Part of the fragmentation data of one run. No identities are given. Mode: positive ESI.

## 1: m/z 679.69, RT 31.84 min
661.5274 (100), 548.3646 (42), 435.3403 (19), 662.4979 (19), 322.2854 (11), 549.4819 (8), 566.4837 (7), 436.4026 (4)

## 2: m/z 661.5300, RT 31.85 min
548.4153 (100), 435.3179 (44), 549.4687 (29), 322.2165 (23), 436.3803 (12), 547.4208 (9), 209.1886 (8), 434.3364 (8), 323.2950 (7), 341.2653 (7), 452.3323 (7), 643.4641 (7), 530.4138 (6), 321.1774 (5), 453.3506 (5), 339.3382 (5)

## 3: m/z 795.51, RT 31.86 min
777.4499 (100), 776.4211 (90), 480.3068 (11), 554.5049 (10), 778.4333 (8), 572.4526 (8), 553.5154 (7), 571.4498 (6), 481.3320 (5)

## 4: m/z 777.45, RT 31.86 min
554.4761 (100), 553.5222 (97), 480.2955 (81), 481.3303 (41), 571.4349 (41), 759.4238 (39), 572.5505 (38), 758.4736 (37), 257.1102 (28), 552.5549 (24), 466.3006 (24), 536.5761 (18), 274.0930 (14), 275.1737 (14), 599.3939 (14), 280.2533 (13), 535.4917 (11), 570.4537 (10)

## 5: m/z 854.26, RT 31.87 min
804.9494 (100), 561.3589 (49), 837.2388 (26), 511.2991 (8), 787.3097 (7), 579.1469 (5)

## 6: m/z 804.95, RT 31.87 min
561.3737 (100), 511.2612 (14), 787.3040 (11), 577.2694 (4), 285.2682 (3)

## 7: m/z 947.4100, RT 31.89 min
903.4714 (100), 357.1895 (77), 308.7997 (76), 859.3198 (74), 529.2687 (55), 928.5369 (55), 723.2944 (50), 396.9971 (47), 415.2220 (45), 352.9088 (40), 902.1343 (38), 929.2148 (38), 727.3552 (37), 705.1122 (37), 311.3014 (37), 677.0612 (37), 577.2548 (31), 772.4858 (30)

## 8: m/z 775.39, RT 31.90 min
552.4417 (100), 480.3116 (59), 570.4071 (39), 757.4509 (33), 597.3224 (20), 534.5640 (17), 257.1328 (16), 275.2451 (6), 320.3620 (6), 278.2421 (6), 494.1994 (5), 729.6219 (5), 274.1601 (5), 338.3495 (4), 271.0118 (3), 478.3046 (3), 255.1404 (3)

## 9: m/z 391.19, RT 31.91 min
148.8975 (100), 279.0487 (39), 166.9835 (26), 113.0004 (6), 372.0126 (6), 373.2343 (4)

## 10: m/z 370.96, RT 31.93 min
328.9214 (100), 194.9597 (27), 311.0017 (20), 353.0610 (17), 295.0123 (7), 268.8911 (5)

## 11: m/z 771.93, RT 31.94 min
576.9586 (100), 753.2637 (50), 492.8490 (33), 752.3000 (32), 754.2800 (32), 534.9289 (19), 735.3921 (15), 497.4315 (14), 518.8094 (13), 762.4987 (12), 744.3774 (11), 710.8265 (9), 576.2551 (8), 468.4187 (8), 755.3888 (8), 496.4430 (8), 713.4435 (8), 509.4941 (7)

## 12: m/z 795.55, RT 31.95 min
777.4233 (100), 776.4487 (87), 778.4449 (11), 554.4708 (8), 480.3049 (8), 572.4894 (6), 553.5054 (6), 571.4377 (5), 481.2930 (4)

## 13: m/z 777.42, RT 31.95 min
554.4760 (100), 553.4525 (87), 480.3023 (74), 759.4905 (39), 758.4236 (37), 481.3100 (36), 571.4633 (31), 572.4196 (31), 257.2669 (23), 552.4505 (18), 599.2785 (18), 536.4704 (17), 466.3467 (16), 598.2929 (12), 482.3584 (10), 274.2778 (9), 275.1856 (9), 535.4311 (9)

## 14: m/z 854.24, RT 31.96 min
804.9727 (100), 561.3575 (49), 837.2789 (32), 511.2528 (7), 787.3494 (6), 579.0220 (5), 291.2655 (3)

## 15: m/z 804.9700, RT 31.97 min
561.3940 (100), 511.2280 (13), 787.3268 (12), 577.1728 (6), 285.2839 (5)

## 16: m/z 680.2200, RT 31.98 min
661.5344 (100), 548.4014 (41), 662.5317 (34), 435.3681 (20), 549.3934 (13), 322.2639 (11), 566.4378 (7), 436.3465 (4), 663.5976 (3)

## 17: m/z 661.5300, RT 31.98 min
548.3133 (100), 435.3840 (42), 322.2067 (23), 549.3739 (23), 209.0400 (8), 436.3295 (8), 643.4825 (6), 530.4201 (6), 434.3188 (6), 452.3686 (5), 323.2740 (5), 339.2694 (5), 341.3357 (4), 321.2760 (4), 565.4625 (3), 453.3113 (3)

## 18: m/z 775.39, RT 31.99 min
552.4212 (100), 480.2861 (59), 757.3841 (31), 570.4557 (29), 534.4361 (19), 597.2928 (16), 257.1579 (15), 278.2722 (7), 274.3137 (6), 320.2056 (4), 506.4874 (4), 494.2798 (4), 478.3430 (4), 275.3300 (4), 729.4738 (3), 551.3976 (3)

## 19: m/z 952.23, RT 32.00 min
933.4748 (100), 934.4651 (39), 932.7192 (31), 916.5091 (10), 593.3788 (10), 914.4183 (8), 915.3434 (8), 935.3757 (8), 950.6736 (7), 897.7797 (6), 908.4873 (6), 919.0347 (6), 890.5633 (5), 673.5192 (5), 789.5444 (5), 691.4221 (5), 892.4621 (5), 898.6728 (5)

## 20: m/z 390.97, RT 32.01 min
149.0051 (100), 372.0105 (50), 279.0588 (39), 167.0086 (29), 194.9434 (13), 361.2109 (13), 260.7839 (10), 113.0520 (8), 362.1087 (6), 259.9185 (5), 373.1440 (4), 196.0357 (4), 331.2649 (4), 330.0171 (3)

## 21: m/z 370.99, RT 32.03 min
328.9977 (100), 194.9434 (28), 310.9712 (19), 353.0062 (17), 295.0715 (8), 268.9447 (5)

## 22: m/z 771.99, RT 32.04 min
576.8561 (100), 752.4638 (64), 753.4305 (36), 492.8854 (27), 739.2258 (19), 534.9066 (18), 754.5935 (16), 518.9029 (13), 496.5231 (12), 761.7614 (11), 735.4589 (11), 728.3615 (11), 577.8619 (10), 509.3082 (9), 311.3622 (9), 619.1286 (8), 492.1646 (8), 742.9003 (8)

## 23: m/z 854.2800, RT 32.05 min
804.8951 (100), 837.2776 (50), 561.3904 (46), 511.2642 (7), 787.3131 (7), 579.2451 (5), 291.2265 (4)

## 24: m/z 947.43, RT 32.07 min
723.3905 (100), 357.3332 (52), 309.0426 (47), 933.5250 (43), 313.0371 (40), 903.5726 (37), 683.5314 (26), 441.0521 (25), 573.2255 (25), 665.0237 (24), 353.0908 (23), 617.4361 (23), 771.2548 (23), 727.2496 (23), 764.1174 (22), 639.5721 (22), 924.4022 (20), 928.3962 (19)

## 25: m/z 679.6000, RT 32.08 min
661.4758 (100), 548.3852 (42), 662.4603 (21), 435.3043 (20), 322.1935 (13), 549.4798 (9), 566.4328 (7), 436.2666 (4)

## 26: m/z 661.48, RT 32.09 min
548.4133 (100), 435.3317 (47), 322.2838 (28), 549.3616 (17), 547.5600 (16), 434.3159 (9), 436.3432 (9), 643.4213 (8), 452.2982 (7), 530.3906 (7), 209.1950 (7), 339.2431 (6), 341.2947 (5), 453.3736 (4), 565.4537 (3), 321.2076 (3), 323.2903 (3)

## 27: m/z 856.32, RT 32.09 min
837.2810 (100), 805.0268 (56), 806.0249 (48), 838.3359 (40), 561.4098 (18), 562.3749 (15), 291.1585 (8), 839.3808 (8), 807.0884 (7), 822.4880 (5), 511.2136 (4), 335.1971 (4), 749.3710 (3), 793.3777 (3)

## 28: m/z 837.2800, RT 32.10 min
291.3124 (100), 793.4516 (55), 335.1404 (49), 265.0207 (40), 397.2537 (27), 749.3901 (24), 529.3249 (23), 353.0109 (21), 309.1668 (20), 819.3111 (18), 441.3679 (18), 247.1452 (17), 617.2917 (17), 711.2737 (17), 319.2992 (16), 573.1481 (15), 317.1494 (14), 333.0205 (14)

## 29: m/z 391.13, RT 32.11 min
148.8989 (100), 278.9505 (37), 166.9254 (26), 371.9971 (17), 112.9990 (8), 195.0055 (4), 373.0416 (3)

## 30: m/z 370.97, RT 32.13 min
329.0015 (100), 195.0340 (30), 311.0559 (25), 352.9776 (16), 294.9684 (7), 268.9398 (6), 237.0730 (3)

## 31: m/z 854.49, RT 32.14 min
837.2753 (100), 805.1470 (97), 561.4463 (55), 804.4498 (19), 838.4178 (17), 511.1851 (11), 291.1913 (9), 787.4323 (6), 822.4299 (5), 793.2836 (5), 578.8123 (5), 579.5425 (4), 309.1660 (4), 335.2572 (4), 577.1910 (4), 749.4360 (4), 397.0758 (3), 711.2249 (3)

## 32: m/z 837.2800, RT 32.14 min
291.3130 (100), 749.3797 (61), 793.1133 (57), 309.3083 (49), 335.1657 (46), 264.8965 (45), 247.2797 (34), 397.1675 (33), 343.2650 (27), 513.2714 (23), 818.3463 (22), 705.4813 (22), 278.9888 (22), 599.3409 (21), 425.3939 (20), 719.7201 (19), 695.4123 (19), 573.1903 (19)

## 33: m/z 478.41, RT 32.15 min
434.2918 (100), 329.2267 (67), 449.3304 (61), 435.2602 (39), 450.3430 (21), 330.2798 (15), 285.0685 (13), 448.2873 (11), 300.1828 (7), 441.9616 (7), 433.2647 (7), 286.1000 (5), 258.2020 (5), 407.2381 (4), 301.1924 (4), 419.2140 (3), 406.2357 (3)

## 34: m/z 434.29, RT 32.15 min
329.2358 (100), 405.2046 (70), 390.2416 (49), 301.2495 (45), 389.1499 (35), 330.2027 (31), 391.2752 (27), 406.2364 (26), 285.1315 (26), 363.2448 (21), 375.1424 (13), 362.1912 (13), 286.1956 (11), 361.1582 (10), 404.2853 (9), 302.2177 (9), 258.1452 (8), 419.2911 (7)

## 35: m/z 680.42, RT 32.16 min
661.5430 (100), 662.5541 (61), 548.3924 (45), 549.4546 (22), 435.3405 (20), 322.2301 (14), 663.6252 (9), 566.4464 (8), 436.3753 (8), 323.2415 (3), 209.0939 (3), 567.4651 (3)

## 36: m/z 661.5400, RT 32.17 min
548.4565 (100), 435.3265 (41), 549.4781 (30), 322.2393 (28), 547.6729 (16), 436.3256 (13), 434.5056 (11), 209.0856 (9), 452.4300 (7), 323.2380 (7), 530.4182 (6), 643.5201 (6), 453.4318 (6), 339.3497 (5), 341.3137 (4), 565.5010 (4), 321.2284 (4)

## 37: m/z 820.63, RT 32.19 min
626.0140 (100), 803.4416 (81), 801.3824 (51), 802.5154 (45), 811.0781 (17), 625.2322 (17), 759.2606 (11), 784.0090 (8), 765.8657 (7), 549.2952 (6), 760.8137 (6), 742.2945 (6), 634.9952 (6), 797.4432 (5), 775.0812 (5), 627.0156 (5), 715.3416 (5), 526.7118 (5)

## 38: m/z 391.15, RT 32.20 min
148.9236 (100), 278.9534 (41), 166.9822 (28), 371.9811 (12), 113.0777 (5), 259.7766 (4), 194.9541 (3)

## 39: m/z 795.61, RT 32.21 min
777.4423 (100), 776.4437 (82), 778.3910 (19), 480.2576 (10), 554.5081 (9), 572.3926 (7), 571.5025 (5), 481.3534 (5), 553.4623 (4), 759.5453 (4)

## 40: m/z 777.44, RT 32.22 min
554.4863 (100), 480.2957 (91), 553.4795 (86), 481.3625 (42), 759.5362 (41), 571.5527 (41), 758.4858 (39), 572.5282 (32), 552.5678 (28), 257.1857 (23), 536.5912 (20), 466.3492 (17), 280.3184 (15), 535.6093 (15), 274.2108 (12), 275.2405 (12), 599.2949 (10), 570.4710 (9)

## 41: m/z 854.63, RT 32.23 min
837.2872 (100), 805.0226 (54), 561.3862 (27), 838.3542 (23), 804.3235 (9), 291.1725 (8), 511.2877 (5), 335.1140 (5), 309.1309 (4), 822.6385 (4), 749.2706 (4), 397.0785 (4), 529.1561 (4), 835.7101 (3), 485.1954 (3), 793.3735 (3), 787.4047 (3), 353.1074 (3)

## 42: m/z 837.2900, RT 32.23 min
291.2176 (100), 335.2682 (39), 793.3967 (37), 353.1283 (26), 661.4619 (22), 749.5444 (22), 513.2285 (20), 317.3426 (20), 469.2622 (15), 299.1624 (15), 557.0583 (13), 573.1890 (13), 711.3842 (13), 601.5217 (12), 289.1989 (12), 265.1138 (11), 397.1182 (11), 653.3533 (11)

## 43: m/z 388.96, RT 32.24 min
371.1051 (100), 361.2007 (46), 194.9441 (41), 370.3848 (32), 361.9952 (19), 330.2878 (16), 372.3086 (14), 357.8652 (11), 297.1839 (11), 333.0888 (9), 346.0259 (9), 343.2341 (8), 326.2896 (7), 375.4207 (7), 332.3386 (7), 351.9798 (7), 334.0878 (7), 269.1283 (6)

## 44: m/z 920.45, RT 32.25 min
903.3037 (100), 706.8419 (20), 742.8444 (20), 725.9457 (14), 904.2885 (12), 690.7800 (12), 724.7869 (12), 744.8737 (8), 900.6727 (8), 901.6862 (8), 357.1747 (6), 639.7495 (6), 679.3679 (6), 309.2198 (5), 353.1855 (5), 707.8760 (5), 726.9033 (5), 784.9715 (4)

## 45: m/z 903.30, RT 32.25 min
679.3486 (100), 885.3115 (60), 859.4720 (59), 309.1036 (56), 635.2543 (55), 397.1923 (53), 883.6216 (48), 353.2683 (45), 357.2598 (45), 313.0614 (42), 265.2041 (35), 675.5003 (34), 441.0938 (34), 485.2886 (29), 616.3530 (29), 810.6616 (28), 676.5802 (28), 355.1654 (25)

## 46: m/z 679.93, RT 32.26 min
661.4705 (100), 662.4671 (45), 548.4297 (42), 435.3132 (21), 549.4406 (14), 322.2032 (11), 566.4407 (8), 436.3963 (6)

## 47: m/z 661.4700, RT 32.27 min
548.3810 (100), 435.3607 (47), 322.3215 (30), 549.4246 (16), 547.6190 (15), 209.1826 (10), 643.4371 (10), 436.4123 (8), 452.3971 (7), 530.3227 (7), 339.2791 (6), 565.5251 (4), 321.1662 (4), 323.2209 (4), 341.2339 (4), 453.3884 (4), 454.4686 (3), 340.3075 (3)

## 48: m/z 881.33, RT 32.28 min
291.2463 (100), 793.3160 (68), 837.3973 (52), 441.3585 (37), 704.9149 (37), 309.2618 (36), 863.4774 (34), 335.2364 (34), 353.1415 (32), 485.2208 (29), 862.3252 (28), 573.1783 (26), 687.0419 (25), 343.0687 (21), 617.2037 (21), 422.9538 (20), 319.2596 (19), 623.1865 (17)

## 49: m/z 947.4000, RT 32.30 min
723.4213 (100), 357.1289 (68), 903.4898 (67), 313.0729 (47), 929.3502 (45), 309.1990 (45), 551.3360 (30), 355.1034 (26), 485.2504 (25), 900.9836 (25), 859.5316 (22), 927.8948 (18), 573.3766 (18), 635.6459 (17), 533.0279 (17), 283.0756 (16), 445.0876 (15), 869.0566 (14)

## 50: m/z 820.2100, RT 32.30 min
801.4627 (100), 800.7559 (83), 802.3605 (68), 803.3804 (56), 626.0126 (54), 810.1500 (48), 625.1981 (35), 787.4683 (22), 782.8541 (18), 715.4951 (18), 811.3934 (17), 548.1796 (16), 758.4347 (15), 786.5323 (15), 792.0784 (13), 504.1580 (13), 765.9024 (13), 612.6611 (13)

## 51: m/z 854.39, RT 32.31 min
837.3082 (100), 804.9398 (32), 561.3614 (14), 838.4131 (9), 291.2581 (8), 353.0185 (5), 335.1240 (4), 511.1838 (3), 749.3955 (3)

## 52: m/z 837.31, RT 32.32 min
291.1771 (100), 793.4326 (78), 335.1989 (47), 617.4487 (43), 397.1649 (34), 247.2461 (32), 353.2351 (29), 441.3750 (28), 749.2697 (27), 387.2391 (26), 309.2047 (25), 711.5618 (24), 343.0974 (23), 557.1368 (17), 265.0312 (17), 467.2363 (16), 297.3242 (16), 705.3035 (15)

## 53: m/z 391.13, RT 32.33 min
148.9086 (100), 279.0325 (39), 166.9648 (27), 372.0200 (16), 112.9957 (6), 259.9613 (3)

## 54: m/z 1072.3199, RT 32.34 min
1053.1495 (100), 1054.1707 (50), 963.0953 (30), 1052.5424 (24), 1055.2507 (23), 1035.1147 (14), 549.4053 (13), 964.1343 (13), 1036.1848 (10), 567.1619 (7), 529.2900 (6), 1070.3107 (6), 313.3392 (6), 527.3241 (5), 965.2988 (5), 1045.5437 (5), 1043.4475 (5), 511.2359 (5)

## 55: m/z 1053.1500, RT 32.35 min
963.1609 (100), 1035.1094 (50), 873.1309 (23), 945.1707 (18), 631.0804 (18), 863.1783 (12), 1025.4896 (11), 511.4002 (9), 513.0143 (9), 773.2842 (8), 855.1853 (6), 525.3594 (6), 528.2061 (5), 1009.5543 (5), 837.1577 (5), 1026.2983 (5), 1024.7336 (5), 541.1707 (4)

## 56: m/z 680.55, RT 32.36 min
661.4615 (100), 662.4853 (61), 548.3835 (42), 435.3311 (21), 549.3922 (20), 322.1894 (14), 663.5236 (10), 436.3232 (7), 566.4294 (7), 567.3826 (4), 323.2899 (3), 209.1182 (3)

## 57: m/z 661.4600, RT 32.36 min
548.4300 (100), 435.2786 (53), 549.4360 (43), 322.3354 (29), 436.3522 (15), 547.6817 (14), 643.5654 (11), 434.3370 (9), 209.1323 (8), 323.2311 (7), 452.3578 (6), 341.3008 (6), 565.4539 (6), 453.3959 (6), 339.2816 (5), 530.3771 (5), 321.2228 (5), 644.6447 (4)

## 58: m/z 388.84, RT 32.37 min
371.1788 (100), 370.1470 (47), 195.0099 (37), 361.2874 (18), 372.1031 (15), 319.0303 (12), 274.8465 (12), 328.1907 (11), 346.8847 (10), 297.2062 (10), 352.2458 (9), 375.0608 (9), 179.1746 (7), 259.2848 (7), 149.1263 (7), 236.9057 (7), 269.1233 (6), 379.9232 (6)

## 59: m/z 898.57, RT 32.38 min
881.3492 (100), 882.3438 (36), 880.6636 (13), 291.1729 (9), 353.2623 (4), 335.0348 (4), 309.1917 (4), 837.3134 (4), 529.2685 (4), 397.2219 (4), 441.2266 (4), 617.2328 (4), 793.3835 (3), 755.3281 (3)

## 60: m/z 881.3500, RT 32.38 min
705.1009 (100), 291.1385 (91), 837.3483 (68), 335.2356 (63), 309.2378 (58), 793.5063 (57), 397.2589 (55), 755.2328 (52), 485.1636 (42), 732.6410 (31), 395.3466 (28), 247.1567 (26), 255.0996 (26), 573.5426 (24), 513.3329 (24), 862.3553 (23), 265.1160 (23), 298.9919 (22)

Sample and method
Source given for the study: Uncultured marine microbial community
Mass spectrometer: LTQ
Study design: Intact polar lipids were extracted from marine particulate organic matter collected in the water column of a Pacific Ocean trench region. Runs are labelled by sampling depth and ionization mode.
Run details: setting: water column depth 140 m; extract: intact polar lipids; material: marine particulate organic matter; method: positive ionization, LTQ
Study: Intact Polar Lipids from Marine Particulate Org Surface
MassIVE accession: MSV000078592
